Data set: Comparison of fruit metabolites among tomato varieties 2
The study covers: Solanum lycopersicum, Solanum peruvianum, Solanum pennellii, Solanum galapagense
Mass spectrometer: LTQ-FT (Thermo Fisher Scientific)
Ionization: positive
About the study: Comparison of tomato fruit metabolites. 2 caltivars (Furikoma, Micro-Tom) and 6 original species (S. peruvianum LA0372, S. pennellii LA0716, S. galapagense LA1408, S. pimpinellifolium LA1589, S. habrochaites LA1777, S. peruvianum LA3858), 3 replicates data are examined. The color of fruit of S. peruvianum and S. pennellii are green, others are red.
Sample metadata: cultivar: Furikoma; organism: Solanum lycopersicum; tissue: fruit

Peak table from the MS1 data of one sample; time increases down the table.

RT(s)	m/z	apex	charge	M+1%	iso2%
2322	469.348	8.5e3	-	-	-
2322	1118.689	6.3e3	-	-	-
2325	309.998	1.7e4	-	-	-
2325	379.035	1.2e4	-	-	-
2325	740.527	7.1e3	-	-	-
2327	143.061	7.6e3	-	-	-
2327	379.030	5.5e3	-	-	-
2328	410.763	7.6e3	-	-	-
2330	818.918	1.2e4	-	-	-
2330	520.333	1.1e4	-	-	-
2330	610.305	7.0e3	-	-	-
2330	378.020	6.6e3	-	-	-
2330	780.574	6.0e3	-	-	-
2332	249.206	2.8e4	-	-	-
2332	1125.689	1.1e4	-	-	-
2332	271.189	9.9e3	-	-	-
2332	235.176	6.8e3	-	-	-
2333	266.233	3.2e4	-	-	-
2333	382.030	1.5e4	-	-	-
2333	541.617	1.2e4	-	-	-
2333	760.578	9.5e3	-	-	-
2333	1123.643	6.5e3	-	-	-
2335	540.604	1.4e4	-	-	-
2335	239.212	1.2e4	-	-	-
2335	782.620	3.8e3	-	-	-
2336	787.596	9.0e3	-	-	-
2336	380.041	6.8e3	-	-	-
2336	760.514	6.3e3	-	-	-
2338	835.537	6.7e3	-	-	-
2340	345.283	7.5e3	-	-	-
2341	327.272	7.8e3	-	-	-
2343	378.040	3.7e4	-	-	-
2343	740.526	1.1e4	-	-	-
2343	324.208	5.2e3	-	-	-
2343	810.451	5.1e3	2	101	-
2343	782.503	4.6e3	-	-	-
2344	142.098	1.8e4	-	-	-
2344	224.186	9.8e3	-	-	-
2344	1139.618	7.7e3	-	-	-
2346	249.206	3.0e4	-	-	-
2346	266.233	2.8e4	-	-	-
2346	811.403	1.1e4	-	-	-
2346	545.946	9.0e3	-	-	-
2348	810.887	1.0e4	-	-	-
2349	784.557	3.2e4	-	-	-
2349	1119.689	6.7e3	-	-	-
2349	785.622	6.3e3	-	-	-
2349	376.050	5.1e3	-	-	-
2351	546.280	8.4e3	-	-	-
2352	539.621	8.2e3	-	-	-
2352	541.275	6.9e3	-	-	-
2356	609.312	7.2e3	-	-	-
2356	760.517	5.8e3	-	-	-
2357	1101.662	7.4e3	-	-	-
2357	780.575	6.1e3	-	-	-
2359	142.098	1.6e4	-	-	-
2359	810.383	1.2e4	-	-	-
2359	812.423	9.0e3	-	-	-
2359	380.043	6.6e3	-	-	-
2359	235.175	5.7e3	-	-	-
2360	540.956	8.6e3	-	-	-
2360	271.188	8.3e3	-	-	-
2360	783.608	5.2e3	-	-	-
2360	1123.721	4.9e3	-	-	-
2362	249.206	2.9e4	-	-	-
2362	381.036	2.3e4	-	-	-
2362	540.604	2.0e4	3	75	-
2362	308.001	1.9e4	-	-	-
2362	469.348	1.0e4	-	-	-
2362	143.118	1.0e4	-	-	-
2362	610.297	9.7e3	-	-	-
2362	787.595	9.7e3	-	-	-
2362	609.240	8.9e3	-	-	-
2362	611.276	8.8e3	-	-	-
2362	224.186	8.4e3	-	-	-
2364	382.030	1.4e4	-	-	-
2365	783.592	1.5e4	-	-	-
2365	756.558	1.2e4	-	-	-
2365	377.033	4.9e3	-	-	-
2367	610.304	5.6e3	-	-	-
2368	198.185	9.5e3	-	-	-
2368	236.177	3.1e3	-	-	-
2370	782.589	2.7e4	-	-	-
2370	833.523	9.8e3	-	-	-
2370	1141.664	9.2e3	-	-	-
2370	610.215	6.1e3	-	-	-
2372	817.517	1.1e4	-	-	-
2372	338.342	9.0e3	-	-	-
2373	309.998	1.3e4	-	-	-
2373	545.947	8.8e3	-	-	-
2373	410.762	6.5e3	-	-	-
2373	235.176	6.5e3	-	-	-
2373	378.020	5.9e3	-	-	-
2375	785.609	1.2e4	-	-	-
2375	810.384	1.0e4	-	-	-
2375	1253.544	7.9e3	-	-	-
2380	540.939	1.4e4	-	-	-
2381	1118.689	7.3e3	1	94	-
2381	579.272	4.6e3	-	-	-
2383	520.333	9.2e3	-	-	-
